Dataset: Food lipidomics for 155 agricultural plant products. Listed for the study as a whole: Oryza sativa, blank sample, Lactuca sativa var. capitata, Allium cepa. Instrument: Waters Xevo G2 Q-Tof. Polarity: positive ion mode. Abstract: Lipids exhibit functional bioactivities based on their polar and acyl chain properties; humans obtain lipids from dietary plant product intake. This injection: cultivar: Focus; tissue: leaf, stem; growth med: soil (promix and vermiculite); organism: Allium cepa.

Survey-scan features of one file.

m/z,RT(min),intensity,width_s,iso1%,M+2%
640.6749,9.85,3.3e2,2,-,-
397.3855,9.86,1.1e3,5,-,-
149.0236,9.86,8.4e2,20,-,-
782.5700,9.86,7.2e2,2,37,-
170.1301,9.86,9.0e2,6,-,-
747.7556,9.86,5.9e2,2,-,-
764.7818,9.86,3.1e2,2,-,-
199.1634,9.87,5.0e2,2,-,-
861.8264,9.88,3.6e2,2,-,-
427.3736,9.89,2.8e2,2,-,-
958.8935,9.90,5.5e2,4,-,-
613.5647,9.90,5.4e2,4,-,-
939.8634,9.90,5.4e2,6,73,-
1500.3737,9.90,4.4e2,3,-,-
171.1474,9.90,3.9e2,3,-,-
714.5214,9.90,3.5e2,4,-,-
757.5461,9.90,2.8e2,5,-,-
631.6054,9.90,2.6e2,5,-,-
783.5496,9.90,2.6e2,5,-,-
871.5870,9.91,8.1e2,3,-,-
974.8821,9.91,5.6e2,5,41,-
973.9024,9.91,3.6e2,5,-,-
167.0372,9.91,2.6e2,4,-,-
863.7661,9.92,8.1e2,4,-,-
872.8234,9.92,4.4e2,3,-,-
987.7140,9.92,4.3e2,3,-,-
118.0868,9.92,3.3e2,5,-,-
862.8287,9.94,3.0e2,4,-,-
959.8945,9.95,5.3e2,5,-,-
886.8278,9.95,4.4e2,5,-,-
167.0333,9.95,4.2e2,8,-,-
940.8884,9.95,3.2e2,3,-,-
630.5999,9.96,3.5e2,3,-,-
893.5258,9.97,5.9e2,6,-,-
929.8253,9.97,5.1e2,2,-,-
886.8469,9.97,3.6e2,3,-,-
958.9207,9.97,3.4e2,2,-,-
873.5765,9.97,2.8e2,5,-,-
690.5069,9.97,8.7e2,5,-,-
933.8799,9.97,5.0e2,1,-,-
898.8301,9.98,9.9e2,2,-,-
861.8457,9.98,3.6e2,6,-,-
697.4645,9.98,3.1e2,3,-,-
920.8634,9.98,3.0e2,2,-,-
279.1592,9.98,2.6e2,5,-,-
392.2873,9.98,6.5e2,2,-,-
118.0832,9.98,4.1e2,2,-,-
948.6766,9.98,4.4e2,1,-,-
893.5417,9.99,6.6e2,4,69,-
674.4827,9.99,3.4e2,3,-,-
338.3360,9.99,3.1e2,3,-,-
207.1606,9.99,2.6e2,1,-,-
1177.0574,10.00,6.4e2,2,-,-
714.5018,10.00,7.8e2,3,-,-
758.5749,10.00,7.0e2,3,-,-
688.4664,10.00,3.4e2,2,-,-
551.5473,10.00,3.2e2,2,-,-
712.5070,10.00,2.7e2,2,-,-
391.2862,10.01,1.4e3,1,-,-
947.6830,10.01,5.2e2,1,-,-
949.6923,10.01,4.3e2,3,-,-
449.3376,10.01,3.4e2,1,-,-
190.9491,10.01,3.3e2,2,-,-
537.4411,10.01,2.8e2,5,-,-
691.5038,10.01,3.2e2,6,-,-
759.5729,10.01,2.8e2,3,-,-
697.4807,10.02,2.9e2,1,-,-
575.5117,10.02,4.5e2,2,-,-
207.1556,10.02,2.6e2,3,-,-
958.8790,10.03,5.2e2,4,-,-
872.5818,10.04,6.4e2,4,-,-
1059.0264,10.04,2.8e2,2,-,-
714.4888,10.04,4.0e2,3,44,-
1035.9481,10.04,3.3e2,2,-,-
125.1072,10.04,2.6e2,3,-,-
910.8334,10.04,8.7e2,5,-,-
894.5190,10.04,3.8e2,3,-,-
199.1697,10.04,3.0e2,2,-,-
1035.9247,10.05,4.2e2,3,-,-
1025.9383,10.05,3.8e2,2,-,-
893.5668,10.05,3.8e2,3,-,-
920.8551,10.05,3.7e2,1,-,-
188.9576,10.06,7.8e2,11,-,-
893.5359,10.06,4.8e2,6,-,-
1061.0006,10.06,3.4e2,2,-,-
338.3362,10.06,3.0e2,2,-,-
536.4320,10.06,6.8e2,4,-,-
796.7848,10.06,6.3e2,3,-,-
149.0278,10.07,6.7e2,1,-,-
1034.9392,10.07,5.8e2,2,-,-
976.9188,10.07,4.8e2,3,-,-
1177.0180,10.07,3.1e2,2,-,-
873.5544,10.07,2.6e2,2,-,-
783.5832,10.07,2.6e2,1,-,-
688.4863,10.07,4.4e2,3,-,-
423.4610,10.07,3.7e2,2,-,-
911.8426,10.08,8.2e2,3,-,-
690.5140,10.08,7.3e2,3,28,-
1060.0216,10.08,5.1e2,5,-,-
894.5391,10.08,3.9e2,3,36,-
